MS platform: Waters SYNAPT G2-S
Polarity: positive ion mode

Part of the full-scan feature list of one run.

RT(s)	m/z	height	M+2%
707	881.669	2.8e2	-
707	103.075	2.3e2	-
708	734.546	4.8e2	-
708	173.079	4.2e2	-
708	280.096	4.1e2	-
708	920.738	3.9e2	-
708	788.614	3.6e2	-
708	606.465	2.7e2	-
709	906.685	1.1e3	-
709	675.515	8.5e2	-
709	862.655	8.2e2	-
709	867.687	7.0e2	-
709	876.707	4.5e2	-
709	830.683	4.4e2	-
709	761.580	4.4e2	-
709	407.336	3.8e2	-
709	309.279	3.5e2	-
709	786.603	3.4e2	-
709	718.560	3.3e2	-
709	926.709	2.8e2	-
709	686.544	2.8e2	-
710	782.720	8.5e2	-
710	883.710	5.0e2	-
710	799.675	4.6e2	-
710	839.287	4.3e2	-
710	702.536	4.2e2	-
710	508.580	4.2e2	-
710	944.738	3.5e2	-
710	524.475	3.4e2	-
710	802.637	3.1e2	-
710	511.327	2.6e2	-
710	402.240	2.5e2	-
710	494.354	2.5e2	-
710	701.407	2.1e2	-
710	847.757	2.1e2	-
711	509.323	1.6e3	-
711	829.666	1.5e3	-
711	457.271	1.4e3	-
711	848.769	1.3e3	-
711	843.671	1.3e3	-
711	844.689	1.2e3	-
711	836.768	1.1e3	-
711	485.305	1.1e3	-
711	794.721	1.1e3	-
711	832.686	1.0e3	-
711	796.726	8.3e2	-
711	871.712	7.1e2	-
711	717.507	7.1e2	-
711	811.760	6.9e2	-
711	577.333	6.9e2	-
711	804.654	6.8e2	-
711	819.637	6.5e2	-
711	867.679	6.4e2	-
711	577.441	5.7e2	-
711	820.650	5.5e2	-
711	792.708	5.4e2	-
711	853.724	5.1e2	-
711	701.526	5.0e2	-
711	747.592	4.7e2	-
711	621.452	4.7e2	-
711	675.524	4.5e2	-
711	761.610	4.5e2	-
711	914.679	4.3e2	-
711	144.982	3.9e2	-
711	789.597	3.9e2	-
711	871.748	3.8e2	-
711	600.469	3.8e2	-
711	829.723	3.7e2	-
711	442.301	3.7e2	-
711	335.164	3.6e2	-
711	735.539	3.6e2	-
711	495.440	3.6e2	-
711	468.390	3.5e2	-
711	658.505	3.3e2	-
711	822.661	3.2e2	-
711	642.529	3.0e2	-
711	818.720	3.0e2	-
711	879.735	2.9e2	-
711	705.552	2.8e2	-
711	722.585	2.7e2	-
711	767.691	2.7e2	-
711	693.624	2.5e2	-
712	644.457	1.6e3	-
712	862.663	9.0e2	-
712	664.456	4.4e2	-
712	902.730	3.7e2	-
712	337.104	3.5e2	-
712	647.484	3.1e2	-
712	325.213	2.7e2	-
712	308.208	2.5e2	-
713	820.735	1.0e3	-
713	706.502	7.8e2	-
713	654.602	5.7e2	-
713	1096.836	4.5e2	-
713	773.606	3.5e2	-
713	787.576	3.4e2	-
713	151.097	3.3e2	-
713	877.660	2.8e2	-
713	421.231	2.1e2	-
713	423.221	2.1e2	-
